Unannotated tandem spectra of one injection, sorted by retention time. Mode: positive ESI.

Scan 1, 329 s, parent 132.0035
57.935; 3
72.937; 100
73.065; 14
75.026; 26
86.060; 3
86.096; 3
87.044; 10
90.947; 8
96.937; 5
105.070; 11
113.964; 76
115.964; 11
117.959; 6
127.979; 3

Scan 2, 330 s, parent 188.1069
56.965; 26
75.026; 29
84.959; 27
100.956; 50
101.964; 68
102.037; 33
103.962; 54
113.963; 100
119.975; 40
121.973; 39
141.958; 35
146.996; 16
173.083; 58
188.107; 42

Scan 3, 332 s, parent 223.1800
67.054; 8
73.065; 2
88.075; 1
95.049; 12
113.964; 2
129.138; 21
130.142; 1
137.964; 3
141.958; 3
149.023; 100
150.026; 8
177.054; 14
182.961; 3
223.181; 4

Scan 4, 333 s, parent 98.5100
56.965; 100
61.007; 42
70.013; 39
70.980; 7
71.049; 17
72.937; 18
77.999; 10
78.999; 13
79.018; 19
79.054; 18
81.070; 72
87.004; 11
88.004; 14
90.947; 7

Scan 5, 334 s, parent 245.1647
51.029; 3
63.980; 4
96.961; 10
113.963; 5
115.123; 35
125.023; 37
128.951; 7
130.966; 19
131.049; 100
131.951; 7
149.959; 5

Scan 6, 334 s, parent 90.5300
56.965; 100
60.957; 3
61.007; 14
65.039; 32
70.013; 4
70.980; 3
72.044; 2
72.081; 16
72.937; 44
84.959; 2

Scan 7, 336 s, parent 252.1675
56.965; 6
59.049; 14
95.085; 6
101.059; 9
105.033; 11
113.964; 9
120.057; 100
121.060; 12
126.153; 5
149.023; 60
150.026; 6
152.047; 8
163.075; 8
191.181; 8

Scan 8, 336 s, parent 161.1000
72.937; 11
75.026; 26
84.960; 100
92.052; 19
97.969; 18
98.961; 21
99.969; 32
113.963; 64
114.956; 13
114.965; 11
115.964; 10
117.980; 22
118.032; 39
133.064; 52

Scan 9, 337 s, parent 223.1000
67.054; 8
73.065; 1
88.076; 2
95.049; 13
113.963; 1
129.138; 23
130.142; 1
137.964; 3
141.959; 1
149.023; 100
150.026; 5
177.054; 13
178.058; 1
182.962; 2

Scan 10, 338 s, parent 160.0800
56.942; 8
72.937; 13
74.042; 3
75.026; 11
92.052; 10
97.969; 25
113.964; 100
114.966; 2
117.070; 2
118.032; 17
127.979; 5
133.064; 7
136.042; 3
141.959; 11

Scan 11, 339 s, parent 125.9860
67.054; 18
67.935; 26
78.997; 17
79.054; 23
80.993; 36
81.033; 22
81.070; 55
84.960; 100
85.945; 24
89.940; 56
99.003; 18
109.028; 19
109.065; 18
109.101; 18

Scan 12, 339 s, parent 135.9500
56.942; 9
72.937; 9
73.065; 100
74.068; 7
74.953; 9
75.026; 2
76.933; 2
89.060; 23
90.948; 7
91.054; 4
92.052; 4
100.932; 2
118.032; 7
118.943; 4

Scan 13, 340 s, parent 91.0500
56.965; 100
61.007; 4
62.024; 3
65.039; 34
70.013; 8
70.092; 3
70.980; 4
71.029; 3
72.081; 4
72.937; 41

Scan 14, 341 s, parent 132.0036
57.935; 3
72.937; 100
73.065; 19
75.026; 24
78.999; 2
87.044; 7
88.004; 5
90.948; 6
91.054; 3
103.054; 3
105.070; 10
113.964; 71
114.956; 2
115.964; 8

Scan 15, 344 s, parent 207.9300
55.935; 34
59.049; 60
73.065; 100
73.945; 19
80.074; 4
84.960; 59
89.940; 5
90.948; 7
101.060; 7
105.935; 22
125.986; 26
160.990; 7
177.053; 5
189.163; 6

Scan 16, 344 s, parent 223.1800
67.054; 9
88.075; 4
89.940; 2
95.049; 15
129.138; 25
137.964; 4
141.958; 3
149.023; 100
150.026; 7
177.054; 14
178.058; 2
182.961; 3
209.011; 2
223.181; 3

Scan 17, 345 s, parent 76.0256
56.117; 5
56.965; 100
66.363; 6

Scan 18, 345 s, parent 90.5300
56.965; 100
61.007; 10
61.028; 3
65.039; 32
70.012; 12
70.906; 2
72.081; 15
72.937; 48
73.047; 3
84.079; 2

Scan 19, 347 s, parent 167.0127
59.049; 6
73.065; 16
84.960; 100
105.033; 5
105.963; 17
108.961; 6
111.020; 8
113.940; 5
124.956; 5
125.986; 6
126.972; 7
142.967; 8
149.023; 8
149.045; 9

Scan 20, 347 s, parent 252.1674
56.965; 5
59.049; 9
81.070; 6
101.060; 7
105.033; 6
120.057; 100
121.060; 9
137.096; 6
149.023; 59
152.046; 7
163.075; 11

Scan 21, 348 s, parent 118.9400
56.942; 8
72.937; 11
74.953; 3
75.026; 13
76.025; 3
77.005; 3
77.023; 7
88.004; 3
90.947; 4
91.054; 100
92.057; 3
102.013; 4
115.964; 12
118.943; 3

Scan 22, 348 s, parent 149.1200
59.049; 54
65.038; 5
73.065; 100
84.959; 14
89.940; 15
93.033; 5
104.009; 15
105.033; 9
113.940; 10
121.028; 43
122.019; 14
130.966; 26
131.049; 6
132.003; 40

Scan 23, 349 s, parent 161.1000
72.937; 13
75.026; 26
84.960; 100
92.052; 22
97.969; 16
98.961; 22
99.969; 39
113.964; 68
114.956; 12
114.965; 10
117.980; 20
118.032; 35
125.986; 11
133.065; 51

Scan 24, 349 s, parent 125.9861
67.054; 14
67.935; 23
78.997; 16
79.054; 19
80.993; 31
81.033; 21
81.070; 52
84.960; 100
85.945; 21
89.940; 50
99.003; 16
107.950; 15
109.028; 21
109.101; 30

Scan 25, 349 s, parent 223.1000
67.054; 8
88.075; 2
95.049; 16
113.963; 1
129.138; 25
137.964; 3
138.972; 1
141.958; 2
149.023; 100
149.912; 1
150.027; 5
166.122; 1
177.054; 14
182.961; 2

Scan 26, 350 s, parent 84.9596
56.965; 100
57.034; 11
67.016; 19
67.054; 27
84.959; 71

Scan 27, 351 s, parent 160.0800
56.942; 6
72.937; 14
74.042; 3
75.026; 11
92.052; 10
97.969; 25
113.964; 100
114.964; 3
117.070; 2
118.032; 17
127.979; 7
133.065; 9
136.042; 3
141.958; 11

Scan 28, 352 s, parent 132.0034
57.935; 3
72.937; 100
73.065; 14
75.026; 24
78.999; 4
87.044; 8
88.004; 8
90.948; 7
93.037; 3
103.054; 5
105.070; 9
113.964; 70
115.964; 13
117.960; 6

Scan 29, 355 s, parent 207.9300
55.935; 24
57.083; 4
59.049; 66
66.900; 4
72.937; 8
72.961; 4
73.065; 100
73.945; 10
84.960; 89
101.060; 5
105.935; 9
125.986; 18
140.054; 4
149.059; 5

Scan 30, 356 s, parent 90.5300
56.965; 100
60.958; 3
61.007; 12
65.039; 30
70.012; 15
70.980; 4
72.081; 17
72.937; 47
79.018; 5
82.014; 2

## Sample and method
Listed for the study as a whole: Bacteria, Fungi
MS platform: Q Exactive Plus
Run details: extract: ethanol swab extract; method: reverse phase LC-MS/MS, Q Exactive Plus; material: surface swab extract (ethanol) of wetted wood coupon
Project: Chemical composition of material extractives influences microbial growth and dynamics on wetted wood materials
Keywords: metabolomics, built environment, wood
